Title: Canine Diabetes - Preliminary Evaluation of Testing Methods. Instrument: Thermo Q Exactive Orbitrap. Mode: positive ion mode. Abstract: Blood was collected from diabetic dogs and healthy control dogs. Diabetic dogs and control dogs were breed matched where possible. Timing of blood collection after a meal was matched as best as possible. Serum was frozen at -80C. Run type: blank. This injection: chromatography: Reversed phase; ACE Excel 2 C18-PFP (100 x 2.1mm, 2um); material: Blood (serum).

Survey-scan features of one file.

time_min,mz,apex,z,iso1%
8.93,195.174,1.1e5,-,-
8.93,253.177,2.1e5,1,15
8.93,77.998,1.7e5,-,-
8.93,213.184,1.2e5,-,-
8.93,326.253,1.1e5,-,-
8.93,177.163,9.7e4,-,-
8.94,331.208,2.7e5,-,-
8.94,309.226,2.5e5,-,-
8.94,83.517,2.3e5,-,-
8.94,102.006,3.2e5,-,-
8.94,91.504,1.1e5,-,-
8.95,99.014,2.6e5,-,-
8.95,365.120,1.7e5,-,-
8.95,82.022,7.1e5,-,-
8.95,129.127,1.7e5,-,-
8.95,91.524,1.6e5,-,-
8.95,88.076,2.5e5,-,-
8.96,90.506,2.5e5,-,-
8.96,285.130,1.3e5,-,-
8.97,153.054,2.7e5,-,-
8.97,95.044,2.7e5,-,-
8.97,237.086,9.2e4,-,-
8.98,79.018,3.0e5,-,-
8.99,90.507,2.6e5,-,-
8.99,363.237,2.2e5,-,-
8.99,77.998,1.8e5,-,-
8.99,90.009,1.0e5,-,-
9.00,104.532,1.7e5,-,-
9.00,201.095,1.4e5,2,20
9.00,221.609,4.1e5,2,26
9.00,73.532,1.8e5,-,-
9.00,385.219,9.8e4,-,-
9.01,111.537,5.3e5,-,-
9.01,83.517,2.4e5,-,-
9.01,88.509,1.1e5,-,-
9.01,90.503,9.7e4,-,-
9.01,102.007,3.4e5,-,-
9.01,229.140,3.2e5,1,11
9.02,207.159,4.9e5,1,10
9.02,79.018,3.1e5,-,-
9.02,88.076,2.6e5,-,-
9.02,224.185,2.5e5,1,9
9.02,91.504,9.8e4,-,-
9.03,90.548,9.6e4,-,-
9.03,83.517,2.6e5,-,-
9.03,90.507,2.3e5,-,-
9.03,329.156,1.9e5,1,15
9.03,77.998,1.6e5,-,-
9.04,345.226,3.8e5,1,21
9.04,99.014,2.8e5,-,-
9.04,73.532,1.5e5,-,-
9.05,90.507,2.0e5,-,-
9.05,380.263,1.9e5,1,22
9.05,83.517,2.5e5,-,-
9.05,82.022,6.5e5,-,-
9.05,95.044,2.6e5,-,-
9.05,177.127,1.0e5,-,-
9.05,90.550,9.3e4,-,-
9.06,73.532,1.4e5,-,-
9.07,88.076,2.6e5,-,-
9.07,202.122,6.9e5,1,15
9.07,91.504,1.1e5,-,-
9.07,79.018,2.9e5,-,-
9.08,185.023,4.1e5,-,-
9.08,90.507,2.2e5,-,-
9.08,83.517,2.1e5,-,-
9.08,82.518,9.4e4,-,-
9.08,183.101,1.1e5,-,-
9.08,73.532,1.5e5,-,-
9.09,363.237,1.8e5,1,22
9.09,88.509,1.1e5,-,-
9.10,73.532,1.5e5,-,-
9.10,82.022,6.6e5,-,-
9.10,95.044,2.8e5,-,-
9.10,83.517,2.2e5,-,-
9.11,79.018,3.0e5,-,-
9.11,90.507,2.2e5,-,-
9.12,82.019,1.4e5,-,-
9.12,77.998,1.6e5,-,-
9.13,90.507,2.6e5,-,-
9.13,277.104,1.1e5,-,-
9.13,83.517,2.2e5,-,-
9.13,88.509,1.1e5,-,-
9.13,91.504,9.2e4,-,-
9.13,329.156,2.1e5,1,17
9.13,73.532,1.6e5,-,-
9.14,79.018,3.2e5,-,-
9.15,143.106,1.5e5,-,-
9.15,73.532,1.4e5,-,-
9.15,269.136,1.2e5,-,-
9.15,88.076,2.5e5,-,-
9.16,183.138,1.3e5,-,-
9.16,223.130,1.1e5,-,-
9.17,177.127,2.4e5,1,15
9.17,90.507,2.5e5,-,-
9.18,73.532,1.5e5,-,-
9.18,91.504,1.2e5,-,-
9.18,90.009,9.2e4,-,-
9.18,95.044,2.6e5,-,-
9.18,90.507,2.5e5,-,-
9.18,199.130,1.5e5,-,-
9.18,177.148,9.9e4,-,-
9.19,79.018,2.8e5,-,-
9.20,95.044,2.4e5,-,-
9.21,208.130,1.5e5,-,-
9.21,171.101,6.2e5,1,10
9.21,189.112,3.9e5,1,12
9.21,268.085,1.5e5,-,-
9.22,82.022,6.5e5,-,-
9.22,175.573,3.7e5,2,19
9.22,90.507,2.4e5,-,-
9.22,125.096,1.5e5,-,-
9.22,134.546,1.2e5,-,-
9.22,186.149,1.0e5,-,-
9.22,143.551,9.2e4,-,-
9.23,168.016,3.3e5,-,-
9.23,293.076,1.0e5,-,-
9.23,156.042,9.3e4,-,-
9.24,83.517,2.8e5,-,-
9.24,73.532,1.6e5,-,-
9.25,90.507,2.8e5,-,-
9.26,102.141,9.3e4,-,-
9.26,83.517,2.6e5,-,-
9.26,95.044,2.6e5,-,-
9.26,90.507,2.6e5,-,-
9.26,91.504,1.1e5,-,-
9.28,82.022,6.7e5,-,-
9.28,147.062,1.1e5,-,-
9.28,274.164,1.3e5,-,-
9.28,109.101,1.1e5,-,-
9.29,279.119,2.5e5,1,17
9.29,79.018,3.1e5,-,-
9.29,95.044,2.7e5,-,-
9.30,90.507,2.8e5,-,-
9.30,82.019,1.3e5,-,-
9.30,82.022,6.6e5,-,-
9.30,83.517,2.4e5,-,-
9.30,73.532,1.8e5,-,-
9.31,88.076,2.8e5,-,-
9.31,193.131,9.4e4,-,-
9.31,205.060,1.2e5,-,-
9.32,82.022,6.7e5,-,-
9.32,73.065,1.6e5,-,-
9.32,82.019,1.3e5,-,-
9.32,91.504,1.1e5,-,-
9.33,90.507,2.7e5,-,-
9.33,88.509,1.3e5,-,-
9.33,102.142,1.0e5,-,-
9.34,84.064,2.7e5,-,-
9.34,79.018,2.7e5,-,-
9.34,73.532,1.4e5,-,-
9.34,236.185,2.3e5,-,-
9.35,131.106,5.0e5,1,9
9.35,156.067,3.1e5,2,14
9.35,95.044,2.7e5,-,-
9.35,83.517,2.4e5,-,-
9.35,73.065,2.1e5,-,-
9.35,241.068,1.1e5,-,-
9.35,149.533,1.9e5,-,-
9.35,170.046,3.1e5,2,20
9.36,159.065,1.6e5,-,-
9.36,91.504,1.1e5,-,-
9.37,102.007,3.0e5,-,-
9.37,90.507,2.7e5,-,-
9.37,82.022,6.5e5,-,-
9.37,79.018,3.1e5,-,-
9.38,73.532,1.6e5,-,-
9.38,77.999,1.6e5,-,-
9.38,211.169,1.1e5,-,-
9.39,102.061,3.2e5,-,-
9.39,251.161,2.6e5,1,15
9.39,251.125,1.8e5,1,16
9.40,82.022,6.4e5,-,-
9.40,83.517,2.4e5,-,-
9.41,79.018,3.0e5,-,-
9.41,73.532,1.7e5,-,-
9.42,82.022,6.9e5,-,-
9.43,262.164,9.6e4,-,-
9.43,102.007,3.0e5,-,-
9.43,95.044,2.9e5,-,-
9.43,267.120,2.4e5,1,15
9.43,90.507,3.0e5,-,-
9.43,83.517,2.5e5,-,-
9.44,82.022,6.5e5,-,-
9.44,367.268,1.2e5,1,22
9.44,216.159,2.8e5,1,13
9.44,198.148,1.9e5,1,14
9.44,384.294,1.8e5,1,24
9.44,91.504,1.2e5,-,-
9.44,155.059,1.1e5,-,-
9.45,82.022,6.7e5,-,-
9.45,389.250,1.6e5,1,21
9.46,345.226,3.9e5,1,22
9.46,83.517,2.4e5,-,-
9.46,212.603,2.3e5,-,-
9.46,82.019,1.3e5,-,-
9.47,101.925,1.1e5,-,-
9.47,79.018,2.3e5,-,-
9.47,73.532,1.6e5,-,-
9.48,82.022,6.3e5,-,-
